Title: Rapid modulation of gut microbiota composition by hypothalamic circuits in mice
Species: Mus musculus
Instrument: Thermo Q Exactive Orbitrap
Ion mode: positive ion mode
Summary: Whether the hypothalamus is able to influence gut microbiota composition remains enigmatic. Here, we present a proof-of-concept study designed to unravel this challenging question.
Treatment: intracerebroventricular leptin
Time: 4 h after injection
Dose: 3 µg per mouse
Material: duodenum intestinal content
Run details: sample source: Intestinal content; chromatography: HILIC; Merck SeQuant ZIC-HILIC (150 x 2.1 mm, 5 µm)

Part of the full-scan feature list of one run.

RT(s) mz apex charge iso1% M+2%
779 152.0704 1.3e5 - - -
779 335.1558 8.7e4 - - -
782 133.0607 1.6e6 - - -
782 114.0621 6.7e5 - - -
782 343.2084 4.1e5 - - -
782 517.7746 3.5e5 - - -
782 457.2765 3.1e5 - - -
782 421.2551 8.9e4 - - -
782 239.1488 3.5e4 - - -
786 235.0923 2.7e5 - - -
786 278.1344 2.2e5 - - -
786 415.1930 1.6e5 - - -
786 286.1870 1.3e5 - - -
789 430.3021 5.6e5 1 22 -
789 439.2662 4.5e5 1 24 -
789 612.2731 2.7e5 - - -
789 319.1244 1.7e5 - - -
789 571.3419 1.1e5 - - -
789 782.5676 5.5e4 - - -
789 396.3104 4.5e4 - - -
789 167.0128 3.8e4 - - -
792 248.1238 1.1e6 - - -
792 204.0978 4.2e5 - - -
792 266.1595 1.3e5 - - -
792 107.9669 7.7e4 - - -
792 469.2766 7.3e4 - - -
792 138.9953 5.1e4 - - -
792 192.1083 4.1e4 - - -
795 100.0757 1.6e6 - - -
795 123.0552 1.1e6 - - -
795 375.2234 2.4e5 - - -
795 400.2298 2.1e5 - - -
795 484.3238 1.1e5 - - -
795 154.0973 5.5e4 - - -
795 126.0914 5.1e4 - - -
795 182.0924 4.3e4 - - -
795 366.2133 3.9e4 - - -
798 227.1249 9.5e5 - - -
798 373.2806 6.3e5 - - -
798 190.0822 4.8e5 - - -
798 60.0810 3.1e5 - - -
798 601.3340 1.3e5 - - -
798 110.0201 1.2e5 - - -
798 74.0713 8.7e4 - - -
798 460.3126 7.1e4 - - -
798 787.6024 4.7e4 - - -
798 223.9882 4.1e4 - - -
802 74.0601 1.7e6 - - -
802 115.0632 1.5e6 - - -
802 121.0648 5.7e5 - - -
802 86.0712 5.0e5 - - -
802 177.1022 4.3e5 - - -
802 160.0756 3.1e5 - - -
802 83.0811 2.4e5 - - -
802 552.3140 1.3e5 - - -
802 110.0577 1.2e5 - - -
802 132.1130 9.4e4 - - -
802 171.1128 8.0e4 - - -
802 97.0634 4.9e4 - - -
805 117.0657 3.8e5 - - -
805 114.0343 2.4e5 - - -
805 75.0553 1.1e5 - - -
805 358.0347 1.1e5 - - -
805 344.2274 1.1e5 - - -
805 110.0599 8.5e4 - - -
805 432.2801 6.1e4 - - -
805 158.0924 5.9e4 - - -
805 186.1237 5.9e4 - - -
805 222.1346 5.7e4 - - -
805 180.0876 5.2e4 - - -
805 194.0481 4.5e4 - - -
805 109.0761 3.9e4 - - -
808 64.5264 1.7e6 - - -
808 104.1070 1.3e6 1 8 -
808 371.1686 7.8e5 - - -
808 83.0629 6.5e5 - - -
808 67.0418 6.2e5 - - -
808 98.9833 5.3e5 - - -
808 108.0682 4.7e5 - - -
808 83.0402 2.6e5 - - -
808 315.2022 2.0e5 - - -
808 443.5882 1.7e5 - - -
808 455.2612 1.5e5 - - -
808 221.0181 1.3e5 - - -
808 155.0926 1.2e5 - - -
808 159.1127 1.1e5 - - -
808 173.1285 1.0e5 - - -
808 92.0021 1.0e5 - - -
808 102.0662 9.8e4 - - -
808 83.0667 9.5e4 - - -
808 167.0819 8.3e4 - - -
808 400.3207 7.9e4 - - -
808 115.0502 5.2e4 - - -
811 382.2261 1.2e6 2 31 -
811 308.0902 9.9e5 - - -
811 387.2960 7.4e5 1 23 -
811 131.0814 4.1e5 - - -
811 258.1403 2.6e5 - - -
811 133.0970 2.5e5 - - -
811 114.0333 2.3e5 - - -
